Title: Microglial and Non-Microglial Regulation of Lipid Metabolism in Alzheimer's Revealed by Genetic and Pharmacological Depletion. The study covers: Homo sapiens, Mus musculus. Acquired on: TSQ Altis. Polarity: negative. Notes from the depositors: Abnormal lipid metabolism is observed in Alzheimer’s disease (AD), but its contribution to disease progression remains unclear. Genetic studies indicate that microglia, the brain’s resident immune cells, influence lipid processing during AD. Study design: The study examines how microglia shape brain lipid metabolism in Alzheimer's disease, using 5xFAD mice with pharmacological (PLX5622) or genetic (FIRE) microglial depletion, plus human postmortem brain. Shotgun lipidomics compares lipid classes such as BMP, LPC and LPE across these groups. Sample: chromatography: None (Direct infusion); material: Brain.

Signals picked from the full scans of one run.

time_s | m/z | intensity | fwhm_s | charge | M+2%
33 | 937.8 | 1.5e4 | 6 | - | -
34 | 671.3 | 4.4e4 | 17 | - | -
34 | 889.6 | 4.1e4 | 6 | - | -
34 | 735.2 | 3.8e4 | 15 | - | -
34 | 670.1 | 3.6e4 | 11 | - | -
34 | 661.5 | 3.5e4 | 12 | - | -
34 | 605.9 | 3.0e4 | 6 | - | -
34 | 972.7 | 2.8e4 | 10 | - | -
34 | 952.7 | 2.8e4 | 20 | - | -
34 | 981.9 | 2.4e4 | 15 | - | -
34 | 961.3 | 2.2e4 | 7 | - | -
34 | 851.1 | 2.2e4 | 15 | - | -
34 | 802.5 | 6.0e4 | 6 | - | -
34 | 804.5 | 5.6e4 | 20 | - | -
34 | 819.1 | 4.3e4 | 14 | - | -
34 | 740.9 | 3.7e4 | 12 | - | -
34 | 872.1 | 3.5e4 | 5 | - | -
34 | 656.7 | 3.4e4 | 6 | - | -
34 | 830.2 | 3.4e4 | 12 | - | -
34 | 815.0 | 3.1e4 | 7 | - | -
34 | 875.4 | 3.0e4 | 26 | - | -
34 | 631.7 | 3.0e4 | 7 | - | -
34 | 874.6 | 2.6e4 | 9 | - | -
34 | 908.6 | 2.6e4 | 19 | - | -
34 | 995.6 | 2.5e4 | 14 | 1 | -
34 | 829.0 | 2.5e4 | 5 | - | -
34 | 957.7 | 1.6e4 | 6 | - | -
35 | 770.2 | 5.4e4 | 13 | - | -
35 | 649.9 | 5.1e4 | 6 | - | -
35 | 739.0 | 5.0e4 | 3 | - | -
35 | 731.1 | 4.7e4 | 14 | - | -
35 | 616.1 | 4.4e4 | 5 | - | -
35 | 787.2 | 4.0e4 | 26 | - | -
35 | 877.6 | 3.3e4 | 30 | - | -
35 | 940.2 | 3.1e4 | 21 | - | -
35 | 913.4 | 3.1e4 | 5 | - | -
35 | 898.5 | 2.9e4 | 18 | - | -
35 | 959.1 | 2.4e4 | 14 | - | -
35 | 889.2 | 2.4e4 | 10 | - | -
36 | 807.6 | 6.5e4 | 12 | - | -
36 | 645.6 | 4.8e4 | 10 | - | -
36 | 666.1 | 4.7e4 | 7 | - | -
36 | 857.4 | 4.6e4 | 10 | - | -
36 | 809.1 | 4.5e4 | 6 | - | -
36 | 855.2 | 3.8e4 | 7 | - | -
36 | 968.4 | 3.5e4 | 10 | 1 | -
36 | 871.3 | 3.2e4 | 18 | - | -
36 | 893.7 | 2.8e4 | 12 | - | -
36 | 996.2 | 2.3e4 | 18 | - | -
36 | 929.6 | 2.2e4 | 12 | - | -
37 | 745.2 | 7.3e4 | 8 | - | -
37 | 611.4 | 3.5e4 | 7 | - | -
37 | 679.7 | 3.3e4 | 9 | - | -
37 | 737.6 | 3.2e4 | 8 | - | -
37 | 990.4 | 2.7e4 | 11 | - | -
37 | 974.3 | 2.6e4 | 8 | - | -
38 | 743.2 | 6.4e4 | 11 | - | -
38 | 624.1 | 4.9e4 | 17 | - | -
38 | 953.1 | 4.9e4 | 6 | - | -
38 | 611.0 | 4.5e4 | 24 | - | -
38 | 823.0 | 4.4e4 | 17 | - | -
38 | 731.5 | 4.0e4 | 26 | - | -
38 | 665.5 | 3.7e4 | 12 | - | -
38 | 696.1 | 3.3e4 | 5 | - | -
38 | 949.6 | 3.0e4 | 8 | - | -
38 | 951.6 | 2.6e4 | 15 | - | -
38 | 853.5 | 2.4e4 | 10 | - | -
38 | 965.7 | 2.2e4 | 7 | - | -
38 | 961.8 | 1.9e4 | 11 | - | -
38 | 635.2 | 5.9e4 | 7 | - | -
38 | 662.7 | 5.2e4 | 7 | - | -
38 | 659.3 | 4.8e4 | 25 | - | -
38 | 704.2 | 4.3e4 | 22 | - | -
38 | 854.6 | 3.8e4 | 19 | - | -
38 | 610.4 | 3.7e4 | 6 | - | -
38 | 864.0 | 3.6e4 | 17 | - | -
38 | 904.4 | 3.2e4 | 17 | - | -
38 | 909.7 | 2.9e4 | 14 | - | -
38 | 926.1 | 2.6e4 | 10 | - | -
38 | 967.5 | 2.0e4 | 10 | - | -
38 | 997.3 | 1.7e4 | 9 | - | -
39 | 713.6 | 4.4e4 | 6 | - | -
39 | 638.8 | 4.1e4 | 14 | - | -
39 | 988.2 | 3.8e4 | 6 | - | -
39 | 630.1 | 3.5e4 | 4 | - | -
39 | 854.1 | 3.5e4 | 11 | - | -
39 | 875.0 | 3.2e4 | 9 | - | -
39 | 712.7 | 3.2e4 | 3 | - | -
39 | 907.1 | 3.1e4 | 14 | - | -
39 | 932.2 | 3.1e4 | 6 | - | -
39 | 962.9 | 3.0e4 | 10 | - | -
39 | 991.9 | 2.6e4 | 6 | - | -
39 | 918.1 | 2.5e4 | 10 | - | -
40 | 725.1 | 5.6e4 | 14 | - | -
40 | 741.7 | 4.2e4 | 13 | - | -
40 | 683.1 | 4.1e4 | 6 | - | -
40 | 812.6 | 4.1e4 | 8 | - | -
40 | 627.7 | 4.0e4 | 6 | - | -
40 | 859.4 | 3.9e4 | 10 | 1 | -
40 | 814.5 | 3.8e4 | 9 | - | -
40 | 697.8 | 3.6e4 | 11 | - | -
40 | 935.8 | 3.6e4 | 6 | - | -
40 | 632.0 | 3.4e4 | 22 | - | -
40 | 921.4 | 3.0e4 | 4 | - | -
40 | 980.5 | 3.0e4 | 17 | - | -
40 | 897.8 | 2.9e4 | 12 | - | -
40 | 971.2 | 2.6e4 | 8 | - | -
40 | 977.7 | 1.2e4 | 5 | - | -
40 | 984.6 | 1.2e4 | 4 | - | -
41 | 673.3 | 6.2e4 | 14 | - | -
41 | 736.4 | 5.5e4 | 13 | - | -
41 | 826.5 | 4.5e4 | 23 | - | -
41 | 799.5 | 4.4e4 | 21 | - | -
41 | 837.9 | 3.4e4 | 14 | - | -
41 | 892.3 | 3.0e4 | 5 | - | -
41 | 789.8 | 2.9e4 | 3 | - | -
41 | 907.7 | 2.8e4 | 4 | - | -
41 | 824.9 | 2.6e4 | 6 | - | -
41 | 959.9 | 2.0e4 | 10 | - | -
42 | 715.0 | 4.8e4 | 29 | - | -
42 | 758.0 | 4.8e4 | 14 | - | -
42 | 832.5 | 4.7e4 | 22 | - | -
42 | 699.7 | 4.0e4 | 6 | - | -
42 | 601.9 | 4.0e4 | 12 | - | -
42 | 626.1 | 3.8e4 | 3 | - | -
42 | 653.5 | 3.5e4 | 21 | - | -
42 | 642.0 | 3.5e4 | 26 | - | -
42 | 916.6 | 3.0e4 | 5 | - | -
42 | 968.9 | 2.9e4 | 14 | - | -
42 | 939.2 | 2.9e4 | 10 | - | -
42 | 942.6 | 2.8e4 | 18 | - | -
42 | 870.0 | 2.7e4 | 10 | - | -
42 | 924.7 | 2.7e4 | 7 | - | -
42 | 964.5 | 2.5e4 | 10 | - | -
42 | 915.0 | 2.4e4 | 9 | - | -
42 | 888.1 | 2.4e4 | 10 | - | -
42 | 973.8 | 2.3e4 | 14 | - | -
42 | 676.1 | 5.7e4 | 18 | - | -
42 | 607.1 | 4.5e4 | 24 | - | -
42 | 904.8 | 3.9e4 | 6 | - | -
42 | 912.5 | 3.3e4 | 9 | - | -
42 | 611.9 | 3.2e4 | 12 | - | -
42 | 604.7 | 3.0e4 | 9 | - | -
42 | 899.1 | 2.8e4 | 10 | - | -
43 | 784.6 | 4.6e4 | 6 | - | -
43 | 613.5 | 4.4e4 | 12 | - | -
43 | 612.9 | 4.1e4 | 3 | - | -
43 | 647.7 | 3.5e4 | 12 | - | -
43 | 977.1 | 3.1e4 | 8 | - | -
43 | 957.3 | 2.5e4 | 24 | - | -
43 | 983.5 | 2.5e4 | 14 | - | -
43 | 652.5 | 2.2e4 | 7 | - | -
44 | 786.4 | 5.1e4 | 10 | - | -
44 | 738.0 | 5.1e4 | 4 | - | -
44 | 657.0 | 5.0e4 | 5 | - | -
44 | 638.4 | 4.7e4 | 6 | - | -
44 | 800.3 | 4.7e4 | 9 | - | -
44 | 740.1 | 4.4e4 | 12 | - | -
44 | 676.8 | 4.4e4 | 19 | - | -
44 | 886.2 | 4.4e4 | 5 | 1 | -
44 | 704.9 | 4.2e4 | 18 | - | -
44 | 621.2 | 4.2e4 | 18 | - | -
44 | 733.1 | 4.1e4 | 22 | - | -
44 | 608.2 | 4.0e4 | 14 | - | -
44 | 771.0 | 3.7e4 | 6 | - | -
44 | 831.8 | 3.7e4 | 7 | - | -
44 | 616.7 | 3.4e4 | 14 | - | -
44 | 881.6 | 3.2e4 | 16 | - | -
44 | 857.9 | 3.2e4 | 12 | - | -
44 | 991.0 | 3.1e4 | 3 | - | -
44 | 954.8 | 2.8e4 | 8 | 1 | -
44 | 930.4 | 2.6e4 | 19 | - | -
44 | 921.7 | 2.5e4 | 6 | - | -
44 | 851.0 | 2.5e4 | 4 | - | -
44 | 661.7 | 2.4e4 | 7 | - | -
44 | 917.6 | 2.3e4 | 15 | - | -
44 | 921.0 | 2.3e4 | 6 | - | -
45 | 784.3 | 5.5e4 | 10 | - | -
45 | 650.3 | 5.0e4 | 3 | - | -
45 | 847.5 | 3.8e4 | 15 | - | -
45 | 936.6 | 3.7e4 | 6 | - | -
45 | 867.3 | 3.6e4 | 18 | - | -
45 | 883.7 | 3.3e4 | 7 | - | -
45 | 948.1 | 3.2e4 | 19 | - | -
45 | 990.2 | 2.1e4 | 6 | - | -
45 | 997.5 | 1.8e4 | 11 | - | -
46 | 630.2 | 5.5e4 | 10 | - | -
46 | 771.8 | 5.4e4 | 6 | - | -
46 | 719.7 | 5.0e4 | 15 | - | -
46 | 925.6 | 4.5e4 | 9 | - | -
46 | 783.2 | 4.3e4 | 9 | - | -
46 | 668.7 | 3.8e4 | 6 | 1 | -
46 | 668.1 | 3.7e4 | 18 | - | -
46 | 696.1 | 3.5e4 | 9 | - | -
46 | 620.1 | 3.0e4 | 13 | - | -
46 | 891.0 | 1.9e4 | 3 | - | -
46 | 947.7 | 1.1e4 | 10 | - | -
47 | 684.4 | 1.8e5 | 38 | - | -
47 | 659.6 | 6.4e4 | 9 | - | -
47 | 651.4 | 5.1e4 | 5 | - | -
47 | 657.6 | 4.9e4 | 10 | - | -
47 | 670.4 | 4.4e4 | 5 | - | -
47 | 803.4 | 4.1e4 | 14 | - | -
47 | 870.4 | 3.9e4 | 15 | 1 | -
47 | 648.2 | 3.8e4 | 18 | - | -
47 | 814.1 | 3.7e4 | 11 | - | -
47 | 874.5 | 3.3e4 | 17 | - | -
47 | 902.5 | 3.3e4 | 18 | - | -
47 | 939.6 | 3.2e4 | 5 | - | -
47 | 821.0 | 3.1e4 | 8 | - | -
47 | 934.8 | 2.8e4 | 11 | - | -
47 | 984.4 | 2.7e4 | 17 | - | -
47 | 907.4 | 2.6e4 | 12 | 1 | -
47 | 968.0 | 2.3e4 | 5 | - | -
47 | 667.4 | 6.2e4 | 6 | - | -
47 | 806.2 | 5.5e4 | 5 | - | -
47 | 707.0 | 4.6e4 | 3 | - | -
47 | 734.6 | 4.1e4 | 8 | - | -
47 | 828.5 | 3.6e4 | 5 | - | -
47 | 827.4 | 3.2e4 | 6 | - | -
47 | 943.1 | 2.4e4 | 9 | - | -
47 | 987.8 | 2.2e4 | 10 | - | -
47 | 964.0 | 1.5e4 | 10 | - | -
48 | 731.2 | 7.1e4 | 3 | - | -
48 | 614.1 | 5.2e4 | 17 | - | -
48 | 643.1 | 5.2e4 | 13 | - | -
48 | 862.4 | 4.9e4 | 14 | - | -
48 | 822.2 | 4.8e4 | 14 | - | -
48 | 811.1 | 4.7e4 | 10 | - | -
48 | 607.1 | 4.6e4 | 7 | - | -
48 | 624.5 | 4.4e4 | 4 | - | -
48 | 623.4 | 4.3e4 | 6 | - | -
48 | 924.8 | 3.9e4 | 10 | - | -
48 | 912.1 | 3.9e4 | 7 | - | -
48 | 802.8 | 3.7e4 | 25 | - | -
48 | 656.7 | 3.6e4 | 5 | - | -
48 | 938.5 | 3.0e4 | 6 | - | -
48 | 956.4 | 3.0e4 | 10 | - | -
48 | 869.2 | 2.8e4 | 6 | - | -
48 | 918.5 | 2.8e4 | 7 | - | -
48 | 977.7 | 2.7e4 | 7 | - | -
48 | 979.9 | 2.1e4 | 9 | - | -
49 | 725.5 | 6.4e4 | 10 | - | -
49 | 611.2 | 6.3e4 | 6 | - | -
49 | 601.2 | 5.2e4 | 17 | - | -
49 | 795.9 | 5.2e4 | 10 | - | -
49 | 815.1 | 5.0e4 | 8 | - | -
49 | 646.4 | 4.8e4 | 11 | - | -
49 | 757.0 | 4.6e4 | 10 | - | -
49 | 604.1 | 4.2e4 | 13 | - | -
49 | 884.4 | 3.4e4 | 11 | - | -
49 | 920.3 | 3.1e4 | 13 | - | -
49 | 964.8 | 3.1e4 | 6 | - | -
49 | 984.9 | 2.7e4 | 6 | 1 | -
49 | 900.1 | 2.1e4 | 7 | - | -
50 | 839.5 | 5.1e4 | 11 | - | -
50 | 812.3 | 4.5e4 | 19 | - | -
50 | 677.8 | 4.3e4 | 6 | - | -
50 | 735.9 | 4.2e4 | 8 | - | -
50 | 680.7 | 4.1e4 | 5 | - | -
50 | 692.0 | 3.6e4 | 16 | - | -
50 | 988.3 | 2.9e4 | 6 | - | -
50 | 635.6 | 2.9e4 | 6 | - | -
50 | 901.4 | 2.6e4 | 12 | - | -
50 | 971.8 | 2.4e4 | 6 | - | -
50 | 856.8 | 2.3e4 | 10 | - | -
51 | 677.1 | 5.9e4 | 10 | - | -
51 | 735.4 | 4.9e4 | 9 | - | -
51 | 657.0 | 4.4e4 | 4 | - | -
51 | 881.4 | 3.6e4 | 28 | - | -
51 | 943.9 | 3.4e4 | 4 | - | -
51 | 972.7 | 3.3e4 | 8 | - | -
51 | 981.5 | 3.2e4 | 4 | 1 | -
51 | 706.6 | 3.0e4 | 6 | - | -
51 | 978.5 | 2.4e4 | 10 | - | -
51 | 625.1 | 6.7e4 | 10 | - | -
51 | 700.9 | 6.0e4 | 6 | - | -
51 | 651.1 | 4.8e4 | 6 | - | -
51 | 666.9 | 4.6e4 | 12 | - | -
51 | 918.2 | 4.4e4 | 4 | - | -
51 | 974.3 | 3.8e4 | 4 | 1 | -
51 | 915.5 | 3.3e4 | 10 | - | -
51 | 847.2 | 3.1e4 | 7 | - | -
51 | 804.0 | 2.9e4 | 7 | - | -
51 | 891.0 | 2.5e4 | 8 | - | -
52 | 742.2 | 9.2e4 | 8 | - | -
52 | 719.3 | 4.7e4 | 11 | - | -
52 | 781.2 | 3.8e4 | 6 | - | -
52 | 956.4 | 2.7e4 | 2 | - | -
52 | 928.9 | 2.3e4 | 5 | - | -
52 | 954.0 | 7.8e3 | 3 | - | -
53 | 681.1 | 5.1e4 | 13 | - | -
53 | 832.3 | 4.7e4 | 7 | - | -
53 | 979.4 | 3.0e4 | 15 | - | -
53 | 932.5 | 2.9e4 | 6 | - | -
54 | 823.8 | 5.9e4 | 6 | - | -
54 | 721.7 | 5.6e4 | 7 | - | -
54 | 604.5 | 4.7e4 | 6 | 1 | -
54 | 968.1 | 3.4e4 | 6 | - | -
54 | 606.7 | 3.4e4 | 6 | - | -
54 | 899.5 | 3.0e4 | 11 | - | -
54 | 941.1 | 2.6e4 | 13 | - | -
54 | 895.9 | 2.5e4 | 6 | - | -
54 | 994.7 | 2.1e4 | 6 | - | -
55 | 672.4 | 5.2e4 | 3 | - | -
55 | 705.2 | 5.2e4 | 7 | - | -
55 | 990.4 | 4.6e4 | 3 | 1 | -
55 | 600.2 | 4.4e4 | 6 | - | -
55 | 658.0 | 4.1e4 | 3 | - | -
55 | 879.6 | 3.8e4 | 5 | - | -
55 | 982.8 | 3.8e4 | 3 | - | -
55 | 741.3 | 3.7e4 | 20 | - | -
55 | 950.4 | 3.2e4 | 5 | - | -
55 | 941.5 | 2.7e4 | 8 | - | -
55 | 989.4 | 2.7e4 | 5 | - | -
55 | 959.4 | 2.6e4 | 12 | - | -
55 | 873.7 | 2.5e4 | 10 | - | -
55 | 998.9 | 2.4e4 | 11 | - | -
55 | 955.7 | 1.7e4 | 6 | - | -
55 | 657.4 | 5.7e4 | 4 | - | -
55 | 606.1 | 5.5e4 | 6 | - | -
55 | 611.6 | 3.8e4 | 5 | - | -
55 | 943.4 | 3.7e4 | 3 | - | -
55 | 961.2 | 3.2e4 | 4 | - | -
55 | 903.5 | 3.0e4 | 10 | - | -
55 | 976.2 | 2.7e4 | 13 | 1 | -
55 | 999.3 | 2.3e4 | 14 | - | -
56 | 738.1 | 7.3e4 | 10 | - | -
56 | 695.2 | 5.6e4 | 8 | - | -
56 | 609.1 | 5.3e4 | 18 | - | -
56 | 707.2 | 5.2e4 | 10 | - | -
56 | 699.2 | 4.8e4 | 20 | - | -
56 | 618.6 | 4.6e4 | 6 | - | -
56 | 607.2 | 4.0e4 | 6 | - | -
56 | 967.4 | 2.7e4 | 12 | - | -
57 | 662.9 | 7.3e4 | 4 | 1 | -
57 | 664.9 | 4.3e4 | 5 | - | -
57 | 633.9 | 3.7e4 | 5 | - | -
57 | 922.6 | 3.1e4 | 7 | - | -
57 | 645.5 | 2.0e4 | 10 | - | -
57 | 999.6 | 1.1e4 | 6 | - | -
